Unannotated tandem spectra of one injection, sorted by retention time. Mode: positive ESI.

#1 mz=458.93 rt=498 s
74.9998 118
109.0759 19
158.9762 68
171.9840 47
176.0385 18
194.9413 24
200.9871 42
202.9120 158
203.0366 16
205.0527 19
239.0136 14
240.0217 22
255.0083 58
297.0549 999
331.0168 17
458.9290 587

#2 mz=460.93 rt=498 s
74.9998 110
76.9970 55
109.0760 23
135.0803 12
158.9766 20
160.9735 61
171.9843 22
173.9819 39
176.0390 23
178.0359 11
194.9413 33
200.9865 12
202.9120 177
202.9844 51
204.9090 86
241.0106 13
242.0184 13
255.0089 26
257.0051 61
297.0551 447
299.0521 999
460.9263 878

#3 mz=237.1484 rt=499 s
81.0701 111
83.0492 225
83.0855 224
93.0698 198
95.0856 143
105.0700 100
107.0857 302
109.0649 159
109.1012 174
111.0440 169
121.0648 103
121.1012 230
125.0963 81
131.0858 122
133.1012 145
135.0801 232
135.1166 105
137.0960 107
145.1012 82
149.1325 216
153.0906 113
159.0809 94
159.1170 358
161.0962 136
163.1119 99
173.1326 143
177.0912 999
177.1272 405
179.1066 516
191.1431 267
192.1015 91
195.1380 532
201.1273 121
205.1230 174
219.1376 283
237.1482 846

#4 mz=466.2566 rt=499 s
79.0545 44
81.0700 116
83.0857 29
93.0701 68
95.0855 117
97.1012 79
98.9841 38
107.0856 89
109.1012 140
121.1011 130
123.1168 93
125.0962 351
131.0858 38
133.1015 51
135.1169 113
137.0963 30
145.1013 35
149.0958 43
149.1326 48
153.0911 54
155.0105 46
167.1068 30
181.1225 30
191.1790 31
205.1950 130
215.1793 91
223.2061 46
233.1899 136
251.2005 538
294.2422 80
325.2372 999
405.2036 586
423.2134 53
447.3482 43
448.2486 65
466.2600 91

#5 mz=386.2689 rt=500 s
81.0339 38
83.0492 40
86.0600 69
93.0698 69
95.0493 125
95.0854 82
105.0700 36
107.0855 114
109.0649 35
111.0439 41
112.0758 205
119.0855 98
121.0648 76
121.1011 77
130.0865 225
131.0856 127
133.1014 90
145.1013 106
147.1167 78
149.1329 86
151.0753 191
159.1179 62
161.0965 43
161.1322 67
163.0754 412
169.1012 33
171.1168 78
173.1326 955
175.1481 325
191.1066 37
197.1318 33
209.1339 35
213.1647 42
223.1491 35
245.1544 33
386.2693 999

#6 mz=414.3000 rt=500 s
79.0543 12
80.0496 34
81.0336 12
81.0575 71
81.0701 11
91.0543 23
93.0697 38
94.0651 46
95.0491 63
95.0856 23
96.0807 990
97.0648 12
98.0964 84
105.0703 13
107.0857 21
108.0809 13
109.0648 34
109.1012 24
119.0856 29
121.0649 22
121.1013 27
123.0807 10
126.0913 37
131.0855 10
133.1010 11
136.0756 28
145.1015 25
147.1166 20
159.1176 20
250.1807 10
320.2583 107
378.2805 22
396.2895 205
414.3003 999

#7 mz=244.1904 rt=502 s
79.0544 13
81.0700 60
83.0856 77
85.0651 11
93.0699 62
95.0855 34
97.0648 36
97.1012 15
100.0757 16
107.0855 56
109.1012 24
111.0805 35
114.0912 10
121.1012 43
123.1168 13
135.1167 24
149.1326 262
159.1168 62
166.1591 196
167.1431 136
177.1274 36
184.1696 50
194.1540 47
195.1376 17
212.1646 999
213.1486 19

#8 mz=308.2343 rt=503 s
83.0854 23
88.0757 34
106.0863 44
171.1174 21
185.1326 47
227.1421 27
231.1379 196
245.1528 52
254.2479 34
255.1389 11
272.2581 999
273.1486 52
290.1858 29
291.1595 89
291.1926 10
308.2355 962

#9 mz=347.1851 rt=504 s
81.0700 140
95.0855 147
105.0696 112
107.0858 181
109.0649 106
109.1010 115
119.0853 136
121.1010 111
135.0803 111
145.1011 115
147.0803 58
147.1169 117
149.0967 87
157.1010 139
165.0550 58
171.1169 125
183.1168 99
189.0902 59
203.1069 99
213.1266 97
227.1072 87
227.1435 113
255.1368 125
255.1731 161
269.1532 136
273.1482 98
283.1684 238
287.1263 101
287.1638 320
301.1786 213
311.1640 145
315.1584 141
329.1388 94
329.1739 349
329.2108 83
347.1845 999

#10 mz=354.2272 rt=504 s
81.0701 23
99.0803 77
107.0855 26
119.0854 21
121.1011 37
135.0809 19
149.0961 20
155.1431 447
157.1011 25
159.1169 999
161.1330 20
173.1326 158
175.1483 226
191.1066 20
200.2010 23
203.1429 25
205.1224 180
221.1540 70
227.1794 22
231.1386 24
245.1901 148
255.1735 22
259.1334 46
273.1848 150
277.1434 37
287.1307 32
287.1610 18
291.1625 38
291.1948 680
301.1805 24
305.1361 44
305.1745 39
319.1553 48
319.1900 742
337.1635 55
337.2008 54

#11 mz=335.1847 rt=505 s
105.0696 155
107.0854 219
109.0650 149
109.1012 219
119.0854 252
120.0806 175
121.1014 209
131.0856 154
133.1011 183
145.1010 204
157.1016 226
159.1168 221
161.0961 147
171.1171 207
187.1124 141
187.1476 166
215.1434 183
229.1227 177
229.1586 140
239.1427 137
243.1380 148
243.2102 329
257.1534 285
271.1690 185
271.2055 292
275.1628 185
285.1470 170
289.1812 271
289.2111 265
299.1631 207
299.1989 171
303.1585 367
317.1367 173
317.1743 427
317.2109 291
335.1836 999

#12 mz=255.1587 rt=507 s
83.0856 19
93.0698 17
95.0855 56
107.0854 23
109.0648 11
109.1012 178
111.0805 27
119.0855 15
121.1008 12
123.0803 13
123.1167 21
125.0961 46
135.0804 41
135.1167 20
137.0961 53
139.0753 124
149.1325 114
151.1118 21
151.1481 111
153.0911 26
167.1430 87
175.1480 20
177.1273 19
191.1431 34
193.1586 33
195.1380 999
199.0963 11
237.1483 15
255.1592 82

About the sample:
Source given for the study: environmental samples
Instrument: Q Exactive
Preparation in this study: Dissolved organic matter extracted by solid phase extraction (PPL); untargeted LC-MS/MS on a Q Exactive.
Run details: material: coral reef dissolved organic matter (PPL extract); setting: coral reef incubation experiment; extract: solid phase extraction PPL
Study: Coral reef DOM - REACTOME Hawaii 2017
Keywords: Coral, Incubation, Marine DOM
Accession: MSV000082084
